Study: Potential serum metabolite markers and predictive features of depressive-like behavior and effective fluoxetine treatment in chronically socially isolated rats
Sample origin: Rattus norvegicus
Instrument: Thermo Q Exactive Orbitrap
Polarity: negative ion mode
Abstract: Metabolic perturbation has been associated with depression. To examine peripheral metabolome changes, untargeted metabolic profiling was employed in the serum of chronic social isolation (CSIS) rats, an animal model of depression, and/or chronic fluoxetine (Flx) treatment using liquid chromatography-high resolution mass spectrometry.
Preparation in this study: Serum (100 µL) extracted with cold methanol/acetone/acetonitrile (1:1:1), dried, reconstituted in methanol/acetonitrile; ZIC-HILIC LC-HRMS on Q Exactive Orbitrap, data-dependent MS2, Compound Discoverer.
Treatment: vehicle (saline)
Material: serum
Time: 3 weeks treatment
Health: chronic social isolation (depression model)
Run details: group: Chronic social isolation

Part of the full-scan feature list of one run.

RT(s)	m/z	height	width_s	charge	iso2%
261	175.0194	3.1e4	29	-	-
261	556.2477	3.0e4	13	-	-
261	341.1175	2.5e4	16	-	-
261	198.0413	2.2e4	16	-	-
261	392.0482	1.3e4	20	-	-
264	145.0782	2.9e5	20	1	-
264	155.0030	1.3e5	16	-	-
264	273.0422	1.2e5	36	-	-
264	251.0860	9.6e4	20	1	-
264	317.0698	4.5e4	26	-	-
264	140.0113	4.2e4	13	-	-
264	231.0987	3.4e4	20	-	-
264	166.0519	3.2e4	59	-	-
264	138.0320	3.0e4	23	-	-
264	245.1141	2.4e4	16	-	-
264	269.9473	1.9e4	29	-	-
264	195.0603	1.9e4	16	-	-
264	134.0552	9.6e3	17	-	-
267	398.1011	9.3e4	23	1	37
267	297.1189	9.2e4	16	-	-
267	377.1453	7.1e4	13	-	-
267	733.2816	5.2e4	10	-	-
267	287.0903	4.0e4	13	-	-
267	222.9921	3.4e4	36	-	-
267	410.0162	3.4e4	16	-	-
267	272.0460	3.1e4	36	-	-
267	574.1334	2.4e4	10	-	-
267	221.0500	1.7e4	26	-	-
267	111.0213	1.5e4	16	-	-
270	91.0043	3.6e5	40	-	-
270	227.9976	3.2e5	16	1	4
270	711.3000	2.0e5	13	1	-
270	390.0677	2.0e5	13	-	-
270	176.0572	1.9e5	16	-	-
270	142.0520	1.7e5	43	-	-
270	351.0568	1.0e5	56	-	-
270	503.1039	9.8e4	16	-	-
270	335.1348	9.7e4	16	-	-
270	246.0077	7.3e4	20	-	-
270	151.0409	5.4e4	20	-	-
270	363.0488	5.0e4	23	-	-
270	405.2130	4.6e4	33	1	-
270	303.0178	2.9e4	23	-	-
270	87.0066	2.1e4	46	-	-
270	201.8028	1.6e4	20	-	-
274	211.9908	2.0e5	20	-	-
274	79.9562	9.7e4	30	-	-
274	548.1439	7.2e4	13	-	-
274	199.8057	6.1e4	49	-	-
274	677.1055	5.9e4	13	-	-
274	89.0343	5.2e4	33	-	-
274	794.3437	4.4e4	13	-	-
274	80.9651	4.3e4	13	-	-
274	581.3331	3.8e4	23	-	-
274	611.1108	3.4e4	30	1	-
274	441.0065	3.3e4	13	-	-
274	462.9677	3.1e4	26	-	-
274	590.1552	2.8e4	20	-	-
274	483.1188	2.6e4	20	-	-
274	429.9911	2.5e4	13	-	-
274	714.2744	2.4e4	20	-	-
274	618.2224	2.4e4	26	-	-
274	189.8589	1.6e4	46	-	-
274	329.9684	1.5e4	36	-	-
277	105.0205	5.0e5	20	-	-
277	162.8401	8.2e4	23	-	-
277	160.8430	8.1e4	20	-	-
277	211.9214	5.7e4	20	-	-
277	491.0796	3.7e4	20	-	-
277	276.0181	3.4e4	23	-	-
277	718.5218	3.2e4	26	-	-
277	167.8377	2.3e4	26	-	-
277	145.0154	1.7e4	56	-	-
277	191.9949	9.6e3	36	-	-
280	442.0383	3.6e5	17	1	8
280	496.2736	3.4e5	30	1	-
280	655.0484	3.4e5	17	1	16
280	132.0466	2.9e5	20	-	-
280	134.8959	2.5e5	23	-	-
280	388.0344	2.4e5	23	1	-
280	213.0020	2.3e5	26	-	-
280	399.0501	1.1e5	20	1	-
280	638.0219	9.8e4	17	1	-
280	164.8369	2.8e4	30	-	-
280	210.9945	2.6e4	13	-	-
280	169.8349	2.4e4	23	-	-
280	122.0009	2.2e4	73	-	-
280	150.0207	1.7e4	17	-	-
280	498.1016	1.2e4	17	-	-
284	229.9766	2.9e5	20	1	5
284	79.9570	1.8e5	20	-	-
284	709.2842	1.5e5	23	1	-
284	212.0166	1.3e5	20	-	-
284	136.8928	7.0e4	23	-	-
284	345.0551	6.2e4	17	-	-
284	212.0865	5.7e4	23	-	-
284	80.9656	5.3e4	10	-	-
284	677.0303	4.6e4	20	-	-
284	211.9841	4.5e4	13	-	-
284	470.0690	4.3e4	17	-	-
